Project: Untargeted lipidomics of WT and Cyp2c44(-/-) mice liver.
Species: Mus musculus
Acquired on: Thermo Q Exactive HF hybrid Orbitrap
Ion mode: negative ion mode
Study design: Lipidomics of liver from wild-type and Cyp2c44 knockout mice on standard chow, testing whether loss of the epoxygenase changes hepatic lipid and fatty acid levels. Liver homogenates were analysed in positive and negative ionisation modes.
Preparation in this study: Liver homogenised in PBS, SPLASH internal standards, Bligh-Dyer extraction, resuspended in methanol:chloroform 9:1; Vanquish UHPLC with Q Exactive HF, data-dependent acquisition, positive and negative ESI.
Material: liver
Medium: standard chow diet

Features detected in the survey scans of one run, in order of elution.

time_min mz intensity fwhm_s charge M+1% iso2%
9.12 815.7879 2.2e5 8 - - -
9.12 887.8066 2.1e5 9 1 65 -
9.12 577.5571 2.0e5 6 - - -
9.12 843.7824 1.9e5 7 - - -
9.12 905.8154 1.8e5 7 - - -
9.12 871.8151 1.8e5 5 - - -
9.12 901.8236 1.7e5 7 1 55 -
9.12 763.6100 1.7e5 4 - - -
9.12 904.8461 1.5e5 7 - - -
9.12 873.8326 1.5e5 8 - - -
9.12 847.8146 1.5e5 4 - - -
9.12 919.8356 1.4e5 8 - - -
9.12 846.7638 1.3e5 13 - - -
9.12 945.8483 1.2e5 5 - - -
9.13 762.5089 1.6e6 16 1 48 -
9.13 885.5509 1.5e6 16 1 48 -
9.13 1055.7334 1.5e6 4 1 70 32
9.13 656.5837 1.4e6 4 1 50 -
9.13 848.6160 9.0e5 5 1 49 -
9.13 689.6817 8.8e5 4 1 59 -
9.13 912.6703 8.7e5 4 1 55 -
9.13 565.5567 8.5e5 4 1 42 -
9.13 1081.7472 7.2e5 4 1 81 29
9.13 691.6965 5.2e5 3 1 50 -
9.13 974.7223 4.8e5 5 1 62 -
9.13 788.5225 4.5e5 11 1 30 -
9.13 802.6378 4.1e5 6 - - -
9.13 738.5089 3.8e5 16 1 50 -
9.13 834.5300 3.5e5 18 - - -
9.13 1084.7611 2.9e5 5 1 50 -
9.13 714.5093 2.5e5 8 1 63 -
9.13 810.6061 1.9e5 4 - - -
9.13 755.6085 1.9e5 5 - - -
9.13 1031.7327 1.6e5 8 1 63 -
9.13 1013.7336 1.5e5 7 - - -
9.13 593.5521 1.4e5 6 - - -
9.13 563.5410 1.4e5 8 - - -
9.15 814.6426 1.0e6 4 1 47 -
9.15 847.6545 6.6e5 7 1 47 -
9.15 990.7109 6.4e5 4 - - -
9.15 726.6269 4.5e5 3 - - -
9.15 655.5074 4.3e5 4 - - -
9.15 747.5176 1.3e5 6 - - -
9.17 756.5904 1.5e6 6 1 43 -
9.17 797.6527 1.3e6 4 1 50 13
9.17 870.6670 1.1e6 4 1 52 -
9.17 214.4199 8.4e5 4 - - -
9.17 925.6644 6.0e5 4 1 57 -
9.17 861.6868 5.7e5 5 - - -
9.17 214.4265 5.4e5 4 - - -
9.17 824.6194 4.7e5 8 1 44 -
9.17 214.6705 4.3e5 3 - - -
9.17 214.6772 2.8e5 3 - - -
9.17 613.5055 2.5e5 4 - - -
9.17 493.4994 1.3e5 3 - - -
9.19 844.6091 1.6e6 5 1 49 -
9.19 863.6879 6.4e5 6 1 62 -
9.19 1131.7635 4.1e5 3 1 84 31
9.19 700.6126 2.5e5 5 - - -
9.19 726.5853 2.3e5 7 - - -
9.19 211.1337 1.3e5 5 - - -
9.21 825.7204 3.0e5 4 - - -
9.21 837.6673 2.8e5 3 - - -
9.21 826.7131 1.5e5 4 - - -
9.23 771.6337 1.6e6 6 1 41 10
9.23 821.6328 8.9e5 4 1 38 -
9.23 207.9161 8.8e5 6 - - -
9.23 746.5716 8.6e5 4 1 47 -
9.23 899.6468 6.8e5 6 - - -
9.23 207.9224 6.0e5 6 - - -
9.23 680.5777 5.1e5 4 1 63 -
9.23 208.1668 4.6e5 4 - - -
9.23 758.5937 3.1e5 7 1 60 28
9.23 208.1731 3.0e5 4 - - -
9.23 300.9683 1.4e5 9 - - -
9.24 654.5611 6.8e5 5 1 64 -
9.24 787.7570 6.4e5 5 1 62 -
9.24 732.5800 4.6e5 9 1 38 -
9.24 1076.7680 3.8e5 5 1 69 -
9.24 618.5807 3.8e5 5 - - -
9.24 1453.2627 2.8e5 7 - - -
9.24 742.5758 1.6e5 12 - - -
9.24 819.7817 1.5e5 13 - - -
9.24 1033.7463 1.5e5 10 1 62 -
9.24 777.7676 1.5e5 6 - - -
9.26 743.6084 1.5e6 5 1 44 -
9.26 845.7974 6.0e5 9 - - -
9.26 628.5447 5.2e5 5 - - -
9.26 858.6240 4.3e5 3 - - -
9.26 670.5997 2.7e5 5 - - -
9.26 1007.7322 2.3e5 5 1 80 -
9.26 854.5943 2.3e5 10 1 57 -
9.26 826.5635 2.3e5 18 - - -
9.26 812.6205 1.4e5 5 - - -
9.28 820.6466 7.1e5 5 - - -
9.28 786.6032 6.1e5 6 1 52 -
9.28 1591.9672 5.5e5 5 - - -
9.28 1057.7489 4.0e5 6 1 63 -
9.28 689.6810 3.4e5 8 - - -
9.28 1594.9808 1.3e5 8 - - -
9.30 1002.7534 1.4e6 7 1 63 -
9.30 785.6485 1.1e6 6 1 53 -
9.30 835.6482 8.0e5 5 1 54 -
9.30 913.6643 7.2e5 6 - - -
9.30 211.4200 7.1e5 6 - - -
9.30 976.7393 6.9e5 5 1 67 -
9.30 763.7171 5.5e5 6 1 58 -
9.30 211.4265 4.6e5 6 - - -
9.30 715.6980 4.4e5 7 1 54 -
9.30 211.6706 3.7e5 6 - - -
9.30 699.5363 3.0e5 5 - - -
9.30 875.6911 2.7e5 9 1 63 -
9.30 808.6231 2.5e5 9 - - -
9.30 211.6771 2.4e5 5 - - -
9.30 1083.7645 2.3e5 7 - - -
9.32 758.6054 1.6e6 3 1 50 -
9.32 761.7400 1.5e6 5 1 54 -
9.32 756.5920 1.4e6 6 1 47 -
9.32 704.6209 7.8e5 5 1 46 -
9.32 730.5763 6.7e5 7 - - -
9.32 703.6970 6.1e5 8 1 51 23
9.32 1018.7429 5.6e5 5 - - -
9.32 669.5807 5.0e5 5 - - -
9.32 804.5777 4.5e5 10 - - -
9.32 1479.2838 3.8e5 3 - - -
9.32 863.6581 3.6e5 5 - - -
9.32 846.8001 3.5e5 9 - - -
9.32 801.7715 2.2e5 9 1 61 -
9.32 827.7889 1.9e5 5 - - -
9.32 831.5982 1.4e5 14 - - -
9.32 828.5794 1.3e5 8 - - -
9.34 817.8035 1.6e6 5 1 58 18
9.34 885.7078 1.4e6 5 1 60 -
9.34 978.7546 1.3e6 5 - - -
9.34 914.6855 9.7e5 6 1 54 21
9.34 733.7438 9.6e5 5 1 49 -
9.34 815.7877 9.0e5 6 1 60 -
9.34 775.7558 8.6e5 6 1 64 -
9.34 757.6247 7.7e5 5 - - -
9.34 826.6348 7.5e5 3 1 48 -
9.34 593.5886 7.1e5 5 1 51 -
9.34 642.5604 6.7e5 7 - - -
9.34 607.6055 5.9e5 6 1 44 -
9.34 873.8284 5.2e5 5 1 62 -
9.34 984.7430 4.6e5 3 1 60 -
9.34 696.6181 4.3e5 3 1 42 -
9.34 1010.7586 4.0e5 6 1 71 -
9.34 859.8156 3.8e5 8 1 74 -
9.34 888.8493 3.6e5 5 - - -
9.34 889.8190 3.6e5 6 1 75 -
9.34 1286.1966 3.6e5 6 - - -
9.34 903.8387 3.4e5 6 1 76 -
9.34 945.8896 3.2e5 5 1 72 -
9.34 891.7210 2.9e5 5 1 45 -
9.34 784.6237 2.4e5 6 - - -
9.34 1036.7719 2.4e5 5 - - -
9.34 745.7091 2.4e5 5 - - -
9.34 507.5147 2.4e5 5 - - -
9.34 832.7844 2.4e5 6 - - -
9.34 871.8120 2.3e5 3 - - -
9.34 913.8600 2.3e5 5 - - -
9.34 579.5729 2.3e5 5 - - -
9.34 843.8192 2.2e5 15 1 65 -
9.34 806.7690 1.9e5 19 - - -
9.34 917.8537 1.9e5 7 - - -
9.34 919.8316 1.7e5 5 - - -
9.34 987.8923 1.7e5 6 1 75 -
9.34 804.7553 1.7e5 6 - - -
9.34 729.7131 1.7e5 7 - - -
9.34 943.8695 1.6e5 7 1 77 -
9.34 633.6209 1.6e5 7 - - -
9.34 929.8513 1.5e5 7 1 66 -
9.34 905.8572 1.5e5 13 - - -
9.34 961.8813 1.4e5 13 1 71 -
9.34 1001.9124 1.4e5 11 - - -
9.34 901.9006 1.4e5 6 - - -
9.34 898.6981 1.3e5 8 - - -
9.34 875.8055 1.1e5 9 - - -
9.34 619.6036 1.1e5 6 - - -
9.34 820.7869 1.1e5 10 - - -
9.36 800.6190 1.4e6 5 1 46 -
9.36 1543.9662 1.4e6 7 1 95 -
9.36 667.5533 1.3e6 6 - - -
9.36 693.5689 9.7e5 8 - - -
9.36 833.7970 7.0e5 6 1 57 -
9.36 847.8133 6.9e5 6 1 63 -
9.36 861.8271 5.0e5 3 1 57 -
9.36 676.6257 4.7e5 5 - - -
9.36 1493.9518 2.8e5 3 - - -
9.36 1467.2839 1.6e5 7 - - -
9.38 799.6673 1.4e6 6 1 43 -
9.38 1054.7855 1.4e6 6 1 73 28
9.38 214.9239 8.5e5 6 - - -
9.38 849.6626 7.6e5 6 1 50 44
9.38 927.6796 7.5e5 7 1 53 -
9.38 214.9305 5.5e5 6 - - -
9.38 829.8033 5.4e5 8 1 58 -
9.38 215.1744 4.4e5 5 - - -
9.38 215.1810 2.8e5 6 - - -
9.38 650.6112 2.4e5 6 - - -
